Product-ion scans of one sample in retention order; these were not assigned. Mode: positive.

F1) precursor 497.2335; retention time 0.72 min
[
497.2350 <100>,
495.2413 <16>,
196.0576 <9>,
305.1369 <4>,
218.0434 <3>,
361.0590 <2>,
300.0971 <2>,
133.0840 <2>,
392.1375 <2>,
179.0537 <2>,
437.2256 <2>,
152.0665 <2>,
199.0965 <2>,
301.1190 <2>,
145.0637 <2>,
262.1282 <2>,
139.0346 <2>,
399.1721 <2>,
156.0730 <2>,
264.1156 <2>,
111.0428 <1>,
342.0820 <1>,
337.2402 <1>,
482.2273 <1>,
177.1186 <1>,
176.9886 <1>,
458.0392 <1>,
149.0673 <1>
]

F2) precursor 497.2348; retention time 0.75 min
[
497.2334 <100>,
495.2399 <20>,
305.1300 <6>,
437.2331 <6>,
303.1110 <4>,
302.1470 <4>,
221.0318 <4>,
301.1203 <3>,
357.0218 <3>,
178.0555 <3>,
260.1079 <3>,
144.1065 <3>,
300.0885 <3>,
299.1863 <3>,
226.0394 <3>,
159.0875 <3>,
130.1114 <3>,
136.0471 <3>,
189.0311 <3>,
495.3127 <3>,
151.0921 <2>,
384.1054 <2>,
301.0978 <2>,
84.0786 <2>,
203.0676 <2>,
361.0485 <2>,
195.1232 <2>,
222.0801 <2>
]

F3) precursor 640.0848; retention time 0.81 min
[
445.0316 <100>,
444.0231 <39>,
446.0326 <31>,
383.0305 <25>,
463.0433 <20>,
224.0005 <16>,
427.0221 <12>,
196.0604 <9>,
401.0438 <9>,
267.9875 <9>,
443.0355 <8>,
178.0498 <8>,
134.0561 <8>,
382.0211 <8>,
286.0016 <7>,
384.0296 <7>,
160.0403 <7>,
196.0054 <7>,
205.9870 <6>,
447.0327 <6>,
464.0406 <5>,
269.9944 <4>,
355.0320 <4>,
249.9815 <4>,
180.9785 <4>
]

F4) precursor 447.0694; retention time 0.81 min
[
445.0316 <100>,
383.0321 <45>,
223.9990 <30>,
182.0792 <19>,
134.0607 <18>,
251.1231 <17>,
242.0119 <16>,
447.0739 <15>,
160.0362 <15>,
427.0254 <14>,
244.0542 <14>,
269.9835 <13>,
226.0330 <13>,
267.9909 <12>,
132.0450 <11>,
403.0901 <11>,
401.0355 <10>,
136.0724 <9>,
252.1254 <8>,
196.0056 <8>,
373.0479 <8>,
251.0779 <8>,
285.9997 <7>,
181.9866 <7>,
196.0545 <6>,
193.9952 <6>,
270.0248 <6>,
178.0487 <6>
]

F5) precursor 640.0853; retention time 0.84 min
[
445.0315 <100>,
444.0249 <33>,
383.0312 <21>,
446.0369 <17>,
463.0416 <15>,
134.0591 <11>,
223.9999 <10>,
205.9878 <8>,
267.9887 <8>,
427.0215 <8>,
401.0420 <7>,
178.0500 <6>,
443.0293 <6>,
269.9891 <6>,
132.0424 <6>,
384.0340 <6>,
196.0604 <5>,
286.0027 <5>,
196.0042 <5>
]

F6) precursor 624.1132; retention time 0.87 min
[
447.0691 <100>,
226.0378 <88>,
403.0802 <23>,
208.0271 <23>,
270.0260 <22>,
385.0669 <21>,
244.0480 <21>,
448.0752 <18>,
429.0609 <15>,
196.0606 <14>,
227.0423 <12>,
190.0152 <12>,
288.0350 <11>,
622.0337 <10>,
178.0473 <8>,
209.0294 <7>,
134.0632 <7>,
386.0758 <6>,
361.0728 <5>,
470.0902 <5>,
250.0387 <5>,
359.1001 <5>,
404.0862 <5>,
167.0062 <5>,
252.0112 <5>,
430.0571 <4>
]

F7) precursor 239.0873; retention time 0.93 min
[
216.0292 <100>,
239.0881 <55>,
193.0132 <17>,
148.9895 <11>,
130.9779 <10>,
234.0410 <10>,
131.9725 <9>,
89.0599 <9>,
211.0292 <8>,
215.0267 <8>,
143.0723 <7>,
113.9595 <6>,
217.0347 <5>,
198.0245 <5>,
165.0539 <5>,
176.1065 <5>,
138.9925 <5>,
97.9659 <5>,
207.0573 <4>,
121.0259 <4>
]

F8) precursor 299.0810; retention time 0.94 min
[
193.0134 <100>,
294.0761 <73>,
277.0709 <51>,
173.9944 <49>,
216.0270 <46>,
265.1437 <33>,
159.0910 <32>,
146.0030 <30>,
209.0433 <26>,
109.0991 <26>,
295.0776 <23>,
193.1396 <22>,
247.1323 <20>,
259.1058 <20>,
147.0361 <18>,
223.0852 <18>,
250.1746 <18>,
196.0548 <18>,
200.0692 <18>,
253.0991 <17>,
254.0030 <17>,
170.0588 <16>,
178.0456 <16>,
252.0158 <16>,
174.9978 <16>,
133.0314 <15>,
258.0445 <15>,
281.0859 <15>
]

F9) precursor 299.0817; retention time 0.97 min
[
193.0145 <100>,
173.9969 <57>,
294.0806 <56>,
211.0234 <40>,
259.1129 <22>,
147.0068 <21>,
257.2451 <20>,
276.0631 <20>,
216.0122 <17>,
132.0788 <16>,
145.9990 <15>,
270.0314 <15>,
178.0209 <14>,
187.0378 <14>,
93.0689 <13>,
175.0046 <13>,
248.1020 <13>,
216.0298 <13>,
218.0885 <13>,
218.9702 <13>,
138.0809 <12>,
275.2607 <12>,
239.2261 <11>,
95.0877 <11>,
132.0419 <11>,
242.0812 <11>,
209.0321 <11>,
269.9901 <11>
]

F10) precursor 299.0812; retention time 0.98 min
[
294.0740 <100>,
193.0163 <54>,
211.0253 <51>,
270.0267 <45>,
127.9917 <44>,
277.0685 <34>,
295.0855 <27>,
200.0638 <27>,
247.0477 <25>,
231.0209 <25>,
107.0464 <24>,
85.0625 <23>,
173.9950 <23>,
200.1136 <21>,
193.9844 <20>,
234.0427 <20>,
265.1463 <20>,
145.9973 <19>,
212.0512 <19>,
180.0983 <19>,
223.0333 <18>,
276.0498 <18>,
216.0296 <18>,
223.0835 <18>,
283.0309 <18>,
244.0497 <16>,
198.9911 <16>,
297.1196 <16>
]

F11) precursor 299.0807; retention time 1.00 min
[
294.0801 <100>,
193.0145 <70>,
216.0281 <65>,
211.0245 <56>,
146.0017 <37>,
148.9895 <35>,
216.1094 <33>,
175.0080 <32>,
258.0598 <32>,
194.0212 <29>,
210.9619 <29>,
277.0713 <28>,
192.9751 <25>,
223.0333 <25>,
131.9906 <25>,
230.0586 <22>,
292.0628 <22>,
136.0084 <22>,
276.0628 <21>,
297.1528 <21>,
241.1094 <20>,
155.1096 <20>,
281.0919 <20>,
128.9955 <19>,
159.0911 <19>,
295.0726 <19>,
199.1074 <19>,
210.0179 <19>
]

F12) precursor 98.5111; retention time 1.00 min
[
96.0077 <100>,
87.0051 <24>,
95.0080 <9>
]

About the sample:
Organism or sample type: Homo sapiens
Mass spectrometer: maXis
Study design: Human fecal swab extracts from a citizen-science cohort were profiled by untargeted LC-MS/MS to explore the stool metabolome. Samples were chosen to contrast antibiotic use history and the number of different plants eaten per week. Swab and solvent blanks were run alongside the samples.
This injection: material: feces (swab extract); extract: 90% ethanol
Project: AMG 500 09202016
Tags: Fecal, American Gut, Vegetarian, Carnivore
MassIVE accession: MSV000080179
